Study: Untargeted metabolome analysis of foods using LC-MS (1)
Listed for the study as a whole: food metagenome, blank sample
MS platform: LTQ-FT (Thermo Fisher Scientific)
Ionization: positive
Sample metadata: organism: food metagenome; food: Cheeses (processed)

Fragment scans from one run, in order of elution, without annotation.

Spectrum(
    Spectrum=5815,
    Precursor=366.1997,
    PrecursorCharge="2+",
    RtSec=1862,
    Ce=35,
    peak_mz=[582.327, 474.257, 357.240, 348.445, 339.500, 334.193],
    I=[14, 3, 100, 34, 3, 4]
)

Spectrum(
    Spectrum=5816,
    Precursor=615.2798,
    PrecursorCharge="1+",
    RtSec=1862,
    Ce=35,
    peak_mz=[597.458, 596.800, 579.296, 542.369, 521.469, 484.294, 466.287, 376.199, 373.205, 371.306, 369.317, 358.162, 351.268, 340.167, 333.230, 323.246, 247.143, 240.136, 222.160, 208.970],
    I=[51, 9, 5, 3, 4, 10, 26, 28, 10, 4, 66, 28, 50, 5, 5, 6, 100, 14, 9, 4]
)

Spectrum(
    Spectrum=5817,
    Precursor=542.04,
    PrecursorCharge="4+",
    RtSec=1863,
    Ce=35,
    peak_mz=[1989.354, 1972.610, 1952.801, 748.669, 747.628, 746.980, 697.699, 678.703, 640.953, 620.757, 607.898, 509.251, 498.578, 480.961, 465.612],
    I=[13, 10, 3, 13, 5, 6, 12, 100, 55, 5, 8, 6, 20, 6, 5]
)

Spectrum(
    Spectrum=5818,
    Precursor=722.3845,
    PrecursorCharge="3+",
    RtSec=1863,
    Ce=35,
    peak_mz=[1999.699, 1987.682, 1981.320, 1954.772, 1941.917, 1929.143, 1017.453, 960.873, 930.499, 911.287, 873.823, 711.118, 699.338, 693.536, 678.771, 672.808, 664.722, 659.014, 641.124, 620.888, 607.959, 583.019],
    I=[8, 11, 7, 3, 3, 4, 10, 30, 6, 6, 7, 22, 4, 3, 100, 10, 70, 63, 32, 39, 4, 10]
)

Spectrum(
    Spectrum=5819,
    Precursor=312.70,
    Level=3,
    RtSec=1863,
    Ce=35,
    peak_mz=[303.532, 298.326, 290.426, 289.661, 279.155, 264.153, 263.188, 239.157, 120.052, 109.863],
    I=[9, 7, 6, 49, 12, 4, 100, 10, 5, 5]
)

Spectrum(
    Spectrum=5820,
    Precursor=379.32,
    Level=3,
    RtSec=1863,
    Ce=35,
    peak_mz=[362.407, 361.349, 351.243, 343.281, 251.220, 242.346, 231.118, 224.253, 221.204],
    I=[21, 100, 9, 7, 11, 7, 4, 8, 27]
)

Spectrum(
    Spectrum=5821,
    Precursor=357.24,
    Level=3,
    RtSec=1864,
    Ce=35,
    peak_mz=[348.422, 339.586, 334.208, 325.493, 240.215],
    I=[100, 9, 13, 4, 9]
)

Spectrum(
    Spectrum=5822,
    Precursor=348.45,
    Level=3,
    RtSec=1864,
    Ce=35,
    peak_mz=[339.438, 334.835, 334.203, 325.520, 316.730, 240.160],
    I=[51, 4, 30, 100, 6, 9]
)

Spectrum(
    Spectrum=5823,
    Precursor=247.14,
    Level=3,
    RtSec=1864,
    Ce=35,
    peak_mz=[229.139, 201.066, 199.142, 153.074, 149.939, 134.228, 133.105],
    I=[30, 45, 51, 27, 100, 8, 8]
)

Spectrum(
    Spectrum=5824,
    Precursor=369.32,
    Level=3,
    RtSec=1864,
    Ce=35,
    peak_mz=[351.202, 286.155, 257.198, 240.296, 222.162],
    I=[64, 6, 3, 25, 100]
)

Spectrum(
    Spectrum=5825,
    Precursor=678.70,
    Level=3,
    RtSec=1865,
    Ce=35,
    peak_mz=[671.000, 669.277, 666.809, 663.718, 645.727, 641.095, 640.071, 622.132, 621.405, 620.640, 614.812, 611.221],
    I=[5, 8, 9, 4, 12, 11, 4, 6, 4, 100, 14, 5]
)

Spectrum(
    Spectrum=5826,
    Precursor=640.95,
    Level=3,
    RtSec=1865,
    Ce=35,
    peak_mz=[631.726, 629.025, 614.559, 608.208, 603.169, 601.932, 584.220, 582.906, 578.049, 577.003, 571.480, 526.538, 355.360],
    I=[13, 6, 13, 6, 5, 7, 6, 100, 5, 9, 3, 4, 4]
)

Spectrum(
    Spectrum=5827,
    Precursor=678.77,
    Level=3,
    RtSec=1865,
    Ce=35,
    peak_mz=[671.249, 669.404, 667.146, 657.713, 646.474, 645.651, 641.855, 640.884, 634.881, 630.853, 621.897, 620.778, 614.945, 611.400, 609.038, 587.696, 583.565],
    I=[4, 10, 13, 5, 8, 16, 3, 6, 5, 4, 6, 100, 17, 10, 3, 6, 4]
)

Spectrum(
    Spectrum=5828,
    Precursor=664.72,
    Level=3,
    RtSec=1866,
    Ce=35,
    peak_mz=[653.607, 652.865, 648.053, 647.201, 635.036, 621.354, 620.688, 615.713, 614.541, 611.486, 602.153, 588.133, 583.035, 578.028, 574.303, 573.214, 568.291, 562.437, 550.330, 489.071, 429.568],
    I=[8, 12, 7, 16, 3, 7, 100, 4, 6, 4, 7, 4, 28, 4, 6, 4, 4, 4, 4, 3, 4]
)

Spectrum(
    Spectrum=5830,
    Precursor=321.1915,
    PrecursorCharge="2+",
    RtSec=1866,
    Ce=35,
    peak_mz=[494.385, 379.320, 362.363, 361.345, 312.777, 298.289, 263.147],
    I=[5, 24, 6, 3, 100, 6, 20]
)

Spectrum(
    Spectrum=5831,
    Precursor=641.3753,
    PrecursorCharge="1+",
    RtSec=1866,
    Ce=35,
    peak_mz=[623.498, 523.468, 513.360, 458.463, 400.263, 382.319, 379.379, 364.238, 362.347, 361.354, 351.422, 343.294, 263.185, 251.138, 235.266, 221.178],
    I=[7, 3, 6, 4, 23, 32, 100, 20, 6, 44, 5, 7, 5, 5, 6, 6]
)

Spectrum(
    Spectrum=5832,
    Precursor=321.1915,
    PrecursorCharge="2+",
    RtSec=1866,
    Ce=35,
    peak_mz=[494.393, 380.301, 379.309, 362.299, 312.895, 298.494, 264.218, 263.148],
    I=[3, 5, 21, 6, 100, 6, 4, 20]
)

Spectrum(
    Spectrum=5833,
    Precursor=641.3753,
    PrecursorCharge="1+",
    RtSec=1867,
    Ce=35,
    peak_mz=[624.475, 623.364, 523.324, 513.362, 401.260, 400.231, 383.307, 382.274, 380.288, 379.319, 365.319, 364.305, 362.318, 361.289, 351.379, 344.261, 343.326, 263.192, 251.128, 235.245, 221.225],
    I=[4, 7, 4, 7, 5, 23, 8, 29, 23, 100, 6, 16, 16, 38, 5, 3, 5, 4, 4, 6, 6]
)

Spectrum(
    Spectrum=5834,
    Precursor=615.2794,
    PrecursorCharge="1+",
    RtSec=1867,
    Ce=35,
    peak_mz=[597.325, 484.224, 466.393, 376.159, 373.290, 371.353, 369.267, 358.114, 351.301, 340.867, 340.145, 323.232, 247.152, 240.143, 222.177],
    I=[38, 6, 18, 28, 12, 4, 70, 23, 57, 4, 4, 5, 100, 11, 9]
)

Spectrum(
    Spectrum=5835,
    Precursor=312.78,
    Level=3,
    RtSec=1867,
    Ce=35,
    peak_mz=[304.327, 303.667, 298.329, 289.773, 279.204, 264.112, 263.101, 239.232, 137.928, 119.968, 109.978],
    I=[4, 22, 22, 52, 15, 5, 100, 18, 6, 6, 8]
)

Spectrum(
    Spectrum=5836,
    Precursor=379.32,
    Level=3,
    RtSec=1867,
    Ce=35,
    peak_mz=[362.366, 361.357, 351.343, 279.289, 251.103, 242.259, 224.396, 221.229],
    I=[20, 100, 9, 4, 9, 8, 4, 21]
)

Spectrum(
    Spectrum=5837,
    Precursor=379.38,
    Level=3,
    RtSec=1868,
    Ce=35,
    peak_mz=[362.327, 361.341, 351.236, 343.331, 279.123, 251.261, 242.260, 231.111, 224.189, 221.094],
    I=[25, 100, 11, 6, 4, 12, 7, 4, 8, 27]
)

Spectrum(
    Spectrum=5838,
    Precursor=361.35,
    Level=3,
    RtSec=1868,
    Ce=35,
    peak_mz=[344.196, 343.329, 326.332, 299.219, 233.236, 224.188],
    I=[17, 100, 5, 3, 60, 4]
)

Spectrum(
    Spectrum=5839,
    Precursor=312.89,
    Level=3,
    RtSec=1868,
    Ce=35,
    peak_mz=[303.660, 298.451, 289.918, 279.122, 264.169, 263.150, 251.228, 239.274, 137.834, 120.091, 109.891],
    I=[8, 23, 58, 7, 11, 100, 4, 12, 6, 5, 10]
)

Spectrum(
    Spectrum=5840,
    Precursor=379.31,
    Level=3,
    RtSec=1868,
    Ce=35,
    peak_mz=[362.358, 361.390, 343.255, 251.191, 242.201, 221.078],
    I=[18, 100, 4, 9, 9, 26]
)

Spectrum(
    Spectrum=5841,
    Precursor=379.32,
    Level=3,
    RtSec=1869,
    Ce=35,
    peak_mz=[362.271, 361.334, 351.382, 343.326, 279.213, 251.214, 242.252, 231.099, 224.148, 221.176],
    I=[29, 100, 12, 5, 4, 9, 5, 4, 9, 34]
)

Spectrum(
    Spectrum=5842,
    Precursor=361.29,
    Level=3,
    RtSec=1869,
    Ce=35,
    peak_mz=[344.316, 343.246, 326.279, 234.253, 233.160],
    I=[19, 100, 3, 4, 47]
)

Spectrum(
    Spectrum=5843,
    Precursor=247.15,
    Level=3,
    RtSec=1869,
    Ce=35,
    peak_mz=[229.070, 201.155, 153.104, 133.120, 116.095],
    I=[70, 100, 83, 10, 14]
)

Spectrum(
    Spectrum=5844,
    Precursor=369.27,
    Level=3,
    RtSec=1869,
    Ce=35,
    peak_mz=[356.651, 351.322, 324.201, 323.528, 286.314, 240.201, 222.166, 193.022],
    I=[4, 100, 5, 8, 12, 21, 56, 3]
)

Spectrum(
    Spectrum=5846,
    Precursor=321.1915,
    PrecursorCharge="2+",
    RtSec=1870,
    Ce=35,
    peak_mz=[513.294, 494.381, 379.280, 362.346, 361.377, 312.784, 298.255, 263.150],
    I=[3, 5, 25, 6, 3, 100, 7, 22]
)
